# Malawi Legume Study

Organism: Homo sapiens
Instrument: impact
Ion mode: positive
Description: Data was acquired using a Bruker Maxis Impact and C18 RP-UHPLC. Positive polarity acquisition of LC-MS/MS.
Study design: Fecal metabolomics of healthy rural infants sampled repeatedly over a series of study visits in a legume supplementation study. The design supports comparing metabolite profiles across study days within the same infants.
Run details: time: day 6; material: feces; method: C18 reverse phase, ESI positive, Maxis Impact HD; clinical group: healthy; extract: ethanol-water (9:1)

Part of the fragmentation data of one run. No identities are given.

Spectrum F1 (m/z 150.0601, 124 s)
strong (>30%): 105.033 150.063
medium (5-30%): 88.956 99.001 104.992 106.034 119.017 131.929 132.000

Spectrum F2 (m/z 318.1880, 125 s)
strong (>30%): 149.059 150.063
medium (5-30%): 78.040 105.027 131.088 148.969 150.042 177.061 181.033 208.062 235.004 265.875 274.039 318.188

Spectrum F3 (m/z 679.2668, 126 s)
strong (>30%): 337.103 365.136
medium (5-30%): 337.059 338.106 366.137 585.831
weak (<5%): 214.033 364.903 367.143 376.028 422.418 622.024 649.063 676.185

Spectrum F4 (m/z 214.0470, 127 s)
strong (>30%): 214.045
medium (5-30%): 84.963 86.098 93.030 105.069 107.086 149.105 149.943 162.033 173.010 174.101 199.026 201.033 202.942

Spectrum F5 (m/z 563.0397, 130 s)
strong (>30%): 293.014
medium (5-30%): 156.010 158.008 271.032 291.076 294.020 295.002 321.051 337.105 363.009 441.085 470.568 561.313
weak (<5%): 303.114

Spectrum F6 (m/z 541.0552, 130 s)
strong (>30%): 156.010 271.032
medium (5-30%): 157.016 238.034 272.032 273.034
weak (<5%): 154.084 235.981 243.050 270.849 292.870 424.134 481.039 495.103

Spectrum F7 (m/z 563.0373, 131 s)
strong (>30%): 293.011
medium (5-30%): 172.047 271.030 294.024 311.026 326.988 435.121
weak (<5%): 187.112 235.977 252.095 267.953 273.024 500.973 522.982

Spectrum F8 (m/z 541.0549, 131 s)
strong (>30%): 271.031
medium (5-30%): 156.011 269.139 272.034 273.027
weak (<5%): 167.813 218.065 269.189 271.116 408.195 414.510 485.055 532.047 538.293

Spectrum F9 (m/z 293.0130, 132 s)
strong (>30%): 293.011
medium (5-30%): 123.044 137.061 139.037 149.058 153.055 249.114 261.060 275.091
weak (<5%): 147.041 177.064 177.997 257.168 287.893

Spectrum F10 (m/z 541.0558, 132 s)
strong (>30%): 156.012 271.030
medium (5-30%): 152.051 272.036 273.033 287.115 298.925 370.988 400.158 424.063 495.109 498.502 517.132 538.292

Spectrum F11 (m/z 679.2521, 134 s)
strong (>30%): 337.103 365.137
medium (5-30%): 133.166 338.110 366.140 622.030
weak (<5%): 150.970 155.119 289.072 335.035 339.102 365.074 456.174 488.208

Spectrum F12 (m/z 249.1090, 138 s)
strong (>30%): 147.043 225.091 249.111
medium (5-30%): 84.081 101.057 105.033 119.046 155.118 164.041 182.070 197.080 200.063 220.092 229.201

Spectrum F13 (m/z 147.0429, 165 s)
strong (>30%): 119.048 147.046
medium (5-30%): 129.033
weak (<5%): 84.044 91.056 120.049 122.021

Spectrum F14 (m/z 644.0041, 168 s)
strong (>30%): 644.014
medium (5-30%): 149.062 267.050 274.186 304.052 325.083 332.142 337.099 338.108 578.946 592.415 622.030 641.000 641.359

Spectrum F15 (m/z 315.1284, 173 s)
strong (>30%): 149.059
medium (5-30%): 105.034 150.062

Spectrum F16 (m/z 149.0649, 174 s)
strong (>30%): 105.034
medium (5-30%): 122.017 130.085 139.052
weak (<5%): 105.013 105.071 106.034 126.974 130.004 134.954

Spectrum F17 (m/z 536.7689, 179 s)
strong (>30%): 527.765 528.267
medium (5-30%): 85.029 145.050 162.098 163.057 295.101 320.159 414.331 415.266 449.508 475.110 528.766 529.270

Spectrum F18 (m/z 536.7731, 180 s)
strong (>30%): 527.767 528.267
medium (5-30%): 145.051 163.060 211.996 221.111 251.025 295.108 433.353 441.126 461.742 480.208 528.769 529.285

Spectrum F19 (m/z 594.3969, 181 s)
strong (>30%): 576.391
medium (5-30%): 146.070 245.924 309.077 338.114 343.170 482.710 529.218 576.266 577.394 577.604 578.384 591.317 594.399

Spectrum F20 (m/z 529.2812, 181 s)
strong (>30%): 147.043 529.280
medium (5-30%): 161.065 204.102 204.996 218.119 233.081 271.177 275.170 424.944 447.084 461.743 463.243 527.255

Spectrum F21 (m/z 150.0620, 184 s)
strong (>30%): 105.033 150.062
medium (5-30%): 90.975 106.036 122.019 131.999 146.030

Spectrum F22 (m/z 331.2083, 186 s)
strong (>30%): 149.060 331.209
medium (5-30%): 329.197
weak (<5%): 105.035 150.062 314.161

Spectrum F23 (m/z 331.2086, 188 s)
strong (>30%): 149.058 331.207
medium (5-30%): 105.035 150.065
weak (<5%): 200.872 234.959 329.197

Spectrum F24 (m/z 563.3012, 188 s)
strong (>30%): 526.759 535.760 536.262
medium (5-30%): 121.064 133.049 145.048 295.099 325.109 337.104 457.201 457.711 490.356 527.261 557.273

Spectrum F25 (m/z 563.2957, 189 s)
strong (>30%): 535.766
medium (5-30%): 145.052 163.062 255.209 295.108 457.201 457.712 490.351 512.241 526.761 527.253 527.758 536.266 556.768

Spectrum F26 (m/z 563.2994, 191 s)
strong (>30%): 145.049 457.712 535.769 536.264
medium (5-30%): 97.029 163.056 251.137 295.101 325.116 417.082 490.344 491.361 527.262 527.762

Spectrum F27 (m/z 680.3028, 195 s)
strong (>30%): 337.107 365.136 366.140
medium (5-30%): 279.081 297.122 337.054 338.110 367.141 455.229 522.220 527.509 647.269 648.267
weak (<5%): 337.014

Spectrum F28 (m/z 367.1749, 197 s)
strong (>30%): 365.136 367.170
weak (<5%): 90.037 185.047 203.987 212.111 218.064 235.139 274.067 293.176 305.217 342.999 356.793 365.229

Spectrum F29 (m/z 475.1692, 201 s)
strong (>30%): 299.140 300.143
medium (5-30%): 85.030 86.091 196.917 215.126 218.966 241.142 271.140 315.016 369.016 389.078 442.403 475.172

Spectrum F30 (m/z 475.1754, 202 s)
strong (>30%): 299.140 300.147
medium (5-30%): 86.095 213.102 242.104 271.150 289.999 301.163 308.114 333.024 357.047 428.082 456.537 475.175

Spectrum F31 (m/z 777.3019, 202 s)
strong (>30%): 463.189 464.192
medium (5-30%): 142.936 277.068 333.132 388.087 445.447 463.114 465.180 494.072 519.223 572.737 632.967 701.163

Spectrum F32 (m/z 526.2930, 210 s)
strong (>30%): 105.036 133.050 145.051 149.063 255.213 269.132 331.198 351.882 358.166 375.131 408.060 416.355 457.712 474.214

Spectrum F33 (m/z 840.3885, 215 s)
strong (>30%): 840.387
medium (5-30%): 87.055 88.040 130.107 184.065 214.910 226.151 242.062 284.186 312.239 423.224 545.007 603.204 837.452

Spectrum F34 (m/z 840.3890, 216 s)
strong (>30%): 840.390
medium (5-30%): 86.097 88.036 129.106 136.074 182.055 271.077 285.065 307.200 347.181 355.105 637.740 687.724 817.953

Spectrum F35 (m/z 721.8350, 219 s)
strong (>30%): 162.056 334.093 352.101
medium (5-30%): 141.018 163.058 190.048 203.177 208.062 335.094 424.373 441.374 442.372 484.150 635.421

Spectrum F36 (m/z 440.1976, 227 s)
strong (>30%): 145.030 177.056
medium (5-30%): 126.064 134.040 178.056 186.077 193.093 196.091 237.136 263.071 265.166 292.205 376.938 406.275

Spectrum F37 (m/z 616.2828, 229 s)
strong (>30%): 245.932 247.936 267.939 269.940 287.954 290.925 291.941 311.949 331.952 349.963 393.973 475.991 540.004 558.010

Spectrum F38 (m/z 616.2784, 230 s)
strong (>30%): 245.938 246.916 269.939 289.943 311.944 329.955 331.953 351.960 393.969 411.984 413.974 475.991 477.991 540.009

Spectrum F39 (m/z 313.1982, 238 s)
strong (>30%): 149.060
medium (5-30%): 85.029 150.064 313.197
weak (<5%): 105.034 149.010 255.150 262.044 293.188

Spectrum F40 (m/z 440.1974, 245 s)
strong (>30%): 177.053
medium (5-30%): 111.084 149.059 213.156 232.862 274.979 291.139 299.119 314.875 336.862 399.067 400.378 411.053 438.164

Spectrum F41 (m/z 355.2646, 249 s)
strong (>30%): 133.101 145.102 147.119 159.114 161.134 170.006 170.125 173.129 181.121 295.164 301.229 303.112 319.237 353.080

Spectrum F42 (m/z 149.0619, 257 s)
strong (>30%): 105.033 149.060
weak (<5%): 88.077 100.007 104.008 106.035

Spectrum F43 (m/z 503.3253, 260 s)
strong (>30%): 503.318
medium (5-30%): 189.088 194.033 210.899 241.082 353.193 395.189 442.158 443.203 462.875 480.217 494.723 500.368 501.189

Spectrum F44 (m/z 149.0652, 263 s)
strong (>30%): 105.033
medium (5-30%): 88.074 102.054 114.055

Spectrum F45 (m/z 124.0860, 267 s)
strong (>30%): 124.087
medium (5-30%): 79.054 117.960

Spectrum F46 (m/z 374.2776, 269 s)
strong (>30%): 355.264 374.276
medium (5-30%): 133.101 159.117 211.147 213.166 245.155 247.168 254.202 261.186 287.202 356.266 357.272
weak (<5%): 119.086

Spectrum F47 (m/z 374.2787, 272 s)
strong (>30%): 355.264
medium (5-30%): 145.102 159.117 213.164 239.180 245.155 254.202 337.253 356.267 374.277
weak (<5%): 119.085 185.133 199.148 273.187

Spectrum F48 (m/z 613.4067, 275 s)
strong (>30%): 383.335 401.342
medium (5-30%): 127.114 175.147 187.150 201.167 215.176 255.210 365.319 366.331 384.335 401.308 402.341 419.356

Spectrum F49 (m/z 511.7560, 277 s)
strong (>30%): 481.089 500.251 500.753 501.254
medium (5-30%): 121.100 175.114 201.008 209.085 261.026 309.051 425.098 491.171 491.250 501.757

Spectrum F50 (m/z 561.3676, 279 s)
strong (>30%): 561.363
medium (5-30%): 99.989 186.063 256.221 285.080 291.216 385.003 413.248 453.691 487.993 501.224 502.041 502.261 559.327

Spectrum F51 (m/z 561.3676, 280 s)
strong (>30%): 561.364
medium (5-30%): 109.102 136.119 140.997 189.154 275.247 329.056 367.344 411.718 459.322 462.142 522.036 541.692 544.404

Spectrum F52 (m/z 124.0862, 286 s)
strong (>30%): 124.087
medium (5-30%): 83.064
weak (<5%): 82.061

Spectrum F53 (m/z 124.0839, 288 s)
strong (>30%): 124.086
medium (5-30%): 79.054 116.975
weak (<5%): 83.058 115.953

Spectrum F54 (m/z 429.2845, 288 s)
strong (>30%): 429.288
medium (5-30%): 149.057 195.033 218.032 270.978 289.046 292.910 308.210 311.162 328.182 411.260 411.286 427.266 427.317

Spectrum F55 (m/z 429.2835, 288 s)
strong (>30%): 429.284
medium (5-30%): 103.118 105.069 159.012 173.129 190.027 200.130 237.059 245.068 289.070 317.177 365.144 409.055 413.299

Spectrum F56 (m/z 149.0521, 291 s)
strong (>30%): 105.034
medium (5-30%): 120.086 121.078 122.019 127.969 130.087 132.099 140.953

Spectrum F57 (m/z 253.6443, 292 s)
strong (>30%): 215.119 224.127 233.137
medium (5-30%): 133.100 164.085 172.075 193.105 214.049 215.031 230.276 235.767 235.856 239.096 242.138

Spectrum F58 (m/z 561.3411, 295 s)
strong (>30%): 561.342
medium (5-30%): 132.997 157.072 168.118 204.016 238.126 253.035 303.212 336.980 338.102 365.138 375.952 519.016 559.342

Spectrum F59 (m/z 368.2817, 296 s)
strong (>30%): 368.284
medium (5-30%): 85.027 88.030 189.162 190.006 201.204 227.960 229.908 240.217 251.130 261.979 297.983 309.173 366.143

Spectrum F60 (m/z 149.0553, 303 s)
strong (>30%): 105.032
medium (5-30%): 97.991 130.085
weak (<5%): 116.942

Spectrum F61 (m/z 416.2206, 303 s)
strong (>30%): 119.085
medium (5-30%): 120.090 135.083
weak (<5%): 77.029 109.101 117.068 119.022 147.065 233.034 233.088 259.068 281.136 331.070 414.285

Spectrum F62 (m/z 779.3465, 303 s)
strong (>30%): 437.193
medium (5-30%): 129.105 181.013 211.145 288.917 304.088 438.203 521.151 526.308 559.268 577.981 581.818 656.952 777.063

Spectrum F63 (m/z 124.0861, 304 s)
strong (>30%): 124.087
weak (<5%): 83.062 84.046 110.035

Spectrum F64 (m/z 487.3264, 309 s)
strong (>30%): 487.330
medium (5-30%): 226.055 313.277 318.128 330.203 361.186 407.168 411.195 446.275 447.228 449.233 449.497 466.249 485.273

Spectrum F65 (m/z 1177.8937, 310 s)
strong (>30%): 357.280
medium (5-30%): 358.284 375.291 785.597 786.599
weak (<5%): 215.179 275.203 339.270 359.288 376.295 393.301 787.600

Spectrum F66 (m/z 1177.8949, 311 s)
strong (>30%): 357.280
medium (5-30%): 358.285 375.292 785.598 786.600
weak (<5%): 215.181 229.198 247.174 339.270 359.292 376.296 393.305 749.579 787.607

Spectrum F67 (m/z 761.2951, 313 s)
strong (>30%): 299.139 475.173
medium (5-30%): 241.138 299.094 300.141 301.138 445.225 476.181 566.281 583.264 761.300
weak (<5%): 271.144 337.118 601.005

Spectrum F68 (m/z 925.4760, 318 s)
strong (>30%): 925.489
medium (5-30%): 98.071 164.067 186.183 337.121 348.099 477.925 501.938 536.232 571.244 581.422 750.997 921.994 923.009

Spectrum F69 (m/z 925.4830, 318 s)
strong (>30%): 925.484
medium (5-30%): 169.989 337.118 415.033 431.266 444.972 474.897 527.158 616.514 759.286 770.103 839.904 887.931 922.009

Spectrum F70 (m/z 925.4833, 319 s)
strong (>30%): 925.491
medium (5-30%): 147.044 188.091 210.855 337.106 431.035 434.130 509.119 518.740 567.090 763.434 899.510 906.836 922.014

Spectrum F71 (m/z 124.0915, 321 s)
strong (>30%): 102.970

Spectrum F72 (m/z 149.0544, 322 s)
strong (>30%): 105.034
medium (5-30%): 95.048 105.962 106.039 130.088

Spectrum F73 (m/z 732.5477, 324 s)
strong (>30%): 182.993 233.186 244.067 270.912 291.214 335.214 475.922 716.545 732.554
medium (5-30%): 104.102 175.136 423.343 661.695 730.656

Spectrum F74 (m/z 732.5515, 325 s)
strong (>30%): 136.077 175.131 333.215 344.149 527.522 656.810 715.344 732.560
medium (5-30%): 304.883 347.180 389.071 519.138 666.153 706.974

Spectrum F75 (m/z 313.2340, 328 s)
strong (>30%): 149.060 313.236
medium (5-30%): 105.034
weak (<5%): 139.114 148.903 150.058 280.229 293.220

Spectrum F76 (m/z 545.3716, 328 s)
strong (>30%): 545.364
medium (5-30%): 79.053 119.049 162.114 190.077 206.904 242.871 249.105 281.747 287.951 373.096 399.097 452.544 510.995

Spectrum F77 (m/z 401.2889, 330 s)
strong (>30%): 401.288
medium (5-30%): 399.307
weak (<5%): 109.099 115.959 133.061 191.059 214.157 272.931 281.799 298.137 347.015 349.665 363.230 399.142

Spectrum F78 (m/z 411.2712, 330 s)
strong (>30%): 100.112 133.062 211.975 224.963 237.047 238.257 239.266 256.264 352.006 367.220 391.179 392.274 409.339 411.274

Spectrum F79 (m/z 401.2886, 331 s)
strong (>30%): 401.289
medium (5-30%): 149.074 399.312
weak (<5%): 124.013 188.911 287.893 299.009 341.693 356.983 367.992 376.991 389.097 391.025 399.406

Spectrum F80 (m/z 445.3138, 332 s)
strong (>30%): 428.336 445.315
medium (5-30%): 119.088 130.049 131.085 147.109 215.052 265.268 276.265 278.277 347.239 380.313 410.328 443.333

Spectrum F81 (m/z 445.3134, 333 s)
strong (>30%): 445.317
medium (5-30%): 146.003 180.036 207.134 290.147 380.310 393.330 398.003 398.256 410.325 426.154 428.332 429.341 443.343

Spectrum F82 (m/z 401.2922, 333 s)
strong (>30%): 401.292
medium (5-30%): 96.014 97.995 98.105 132.075 141.016 150.894 215.024 259.116 262.055 279.245 332.947 375.979 399.302

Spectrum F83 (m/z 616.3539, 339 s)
strong (>30%): 188.093 245.940 246.924 247.931 254.921 267.945 313.274 331.954 455.997 532.300 539.999 580.323 598.336 616.351

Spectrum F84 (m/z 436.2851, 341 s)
strong (>30%): 264.271 299.258 436.287
medium (5-30%): 154.947 179.000 268.263 282.278 362.244 371.018 377.120 379.237 394.052 401.031 422.271

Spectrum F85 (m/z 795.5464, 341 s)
strong (>30%): 795.554
medium (5-30%): 129.055 199.105 324.154 435.177 467.737 480.237 537.911 538.523 588.819 641.216 657.344 792.603 793.416

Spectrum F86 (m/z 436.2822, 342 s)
strong (>30%): 299.259 436.288
medium (5-30%): 95.042 171.003 173.022 216.066 264.272 265.271 282.284 331.228 334.213 362.252 405.197 422.268

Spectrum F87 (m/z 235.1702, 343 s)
strong (>30%): 235.173
medium (5-30%): 126.033 150.067 169.987 176.060 179.107 194.990 219.206 224.146
weak (<5%): 157.066 169.951 191.107 213.014 215.050

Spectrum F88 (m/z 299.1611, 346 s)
strong (>30%): 254.283 270.279 282.282
medium (5-30%): 81.072 95.084 105.070 124.017 145.099 149.054 165.131 170.062 210.964 265.266 283.174

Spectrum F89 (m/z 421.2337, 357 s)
strong (>30%): 421.238
medium (5-30%): 122.025 146.981 154.073 162.979 176.961 177.126 187.116 197.012 239.175 252.275 270.279 320.884 355.124

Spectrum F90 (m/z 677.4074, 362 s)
strong (>30%): 337.107 365.139 677.412
medium (5-30%): 184.073 365.293 366.140 427.176 476.263 498.252 503.429 520.607 631.274 632.401
weak (<5%): 656.507

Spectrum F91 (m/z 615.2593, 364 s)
strong (>30%): 337.106
medium (5-30%): 245.940 264.206 285.955 314.287 327.287 338.108 412.716 460.738 492.268 555.490 577.185
weak (<5%): 147.080 408.020
